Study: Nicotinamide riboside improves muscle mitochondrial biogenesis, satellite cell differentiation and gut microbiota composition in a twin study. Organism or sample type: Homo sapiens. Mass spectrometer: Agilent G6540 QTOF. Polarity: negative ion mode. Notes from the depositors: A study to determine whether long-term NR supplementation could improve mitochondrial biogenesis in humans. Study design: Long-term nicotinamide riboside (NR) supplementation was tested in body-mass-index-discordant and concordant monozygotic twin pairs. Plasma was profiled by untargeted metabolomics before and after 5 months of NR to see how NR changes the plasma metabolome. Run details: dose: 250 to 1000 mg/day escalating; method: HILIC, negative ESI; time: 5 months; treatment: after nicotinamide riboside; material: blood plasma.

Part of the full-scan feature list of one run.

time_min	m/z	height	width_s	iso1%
1.73	487.000	8.4e2	4	-
1.74	590.996	8.2e2	21	-
1.74	562.997	8.0e2	14	-
1.74	420.993	7.8e2	9	-
1.75	518.996	1.0e3	33	-
1.75	542.999	9.1e2	23	-
1.75	681.001	8.2e2	28	-
1.75	380.992	8.0e2	14	-
1.75	729.009	8.0e2	6	-
1.75	789.005	7.7e2	24	-
1.76	336.992	1.0e3	23	-
1.76	528.994	8.5e2	10	-
1.76	396.991	8.5e2	14	-
1.76	456.996	7.9e2	4	-
1.76	770.995	7.7e2	5	-
1.77	406.994	1.0e3	51	-
1.77	582.997	9.8e2	29	-
1.77	392.990	9.3e2	20	-
1.77	480.997	8.6e2	12	-
1.77	655.001	8.1e2	26	-
1.77	649.002	7.6e2	20	-
1.77	757.004	7.5e2	28	-
1.78	492.998	8.1e2	12	-
1.78	488.991	8.0e2	11	-
1.79	292.987	9.0e2	35	-
1.79	297.000	8.6e2	6	-
1.79	618.996	8.4e2	18	-
1.79	320.997	7.9e2	10	-
1.79	354.988	7.8e2	7	-
1.79	575.002	7.7e2	6	-
1.80	522.997	1.0e3	55	-
1.80	542.989	1.0e3	6	-
1.80	448.989	9.1e2	3	-
1.80	600.995	8.5e2	15	-
1.80	514.996	8.2e2	16	-
1.80	404.997	8.2e2	2	-
1.80	421.001	8.1e2	13	-
1.81	470.992	1.0e3	22	-
1.81	640.988	9.1e2	7	-
1.81	494.995	9.1e2	18	-
1.81	316.989	8.7e2	15	-
1.81	643.000	8.6e2	13	-
1.81	464.994	8.3e2	12	-
1.82	488.996	8.8e2	14	-
1.82	657.006	7.6e2	10	-
1.83	548.995	1.0e3	14	-
1.83	322.998	1.0e3	6	-
1.83	517.000	1.0e3	20	-
1.83	403.000	9.4e2	16	-
1.83	390.994	9.2e2	4	-
1.83	578.998	9.1e2	24	-
1.83	414.990	9.0e2	13	-
1.83	550.996	9.0e2	14	-
1.83	364.989	8.1e2	7	-
1.83	747.001	8.0e2	6	-
1.83	436.996	7.9e2	15	-
1.83	396.996	7.8e2	3	-
1.84	468.998	1.2e3	13	-
1.84	424.992	1.1e3	20	-
1.84	673.003	8.8e2	6	-
1.84	444.994	8.6e2	10	-
1.84	787.004	8.3e2	26	-
1.84	751.004	8.1e2	18	-
1.84	378.994	8.1e2	6	-
1.84	589.001	8.1e2	5	-
1.84	410.998	7.9e2	6	-
1.84	346.998	7.8e2	9	-
1.84	510.997	7.5e2	13	-
1.85	691.001	1.1e3	24	-
1.85	426.990	1.0e3	17	-
1.85	414.999	9.5e2	6	-
1.85	741.002	8.5e2	39	-
1.85	458.990	8.5e2	5	-
1.86	602.996	9.6e2	24	-
1.86	400.994	9.3e2	6	-
1.86	761.004	8.4e2	6	-
1.86	819.008	8.1e2	35	-
1.86	474.988	8.1e2	9	-
1.86	703.005	8.0e2	8	-
1.86	242.989	8.0e2	3	-
1.86	707.001	7.9e2	24	-
1.86	518.988	7.5e2	4	-
1.87	390.999	1.1e3	18	-
1.87	246.983	8.8e2	3	-
1.87	250.992	8.7e2	9	-
1.87	300.991	8.2e2	8	-
1.87	693.004	8.2e2	24	-
1.87	372.994	7.8e2	11	-
1.88	498.998	1.1e3	55	-
1.88	480.309	1.1e3	3	-
1.88	423.001	9.9e2	10	-
1.88	344.984	9.9e2	7	-
1.88	350.989	9.6e2	4	-
1.88	434.993	9.4e2	13	-
1.88	604.995	8.5e2	4	-
1.88	508.995	8.3e2	25	-
1.88	825.002	8.1e2	35	-
1.88	729.000	7.8e2	18	-
1.88	713.008	7.7e2	6	-
1.88	653.003	7.5e2	10	-
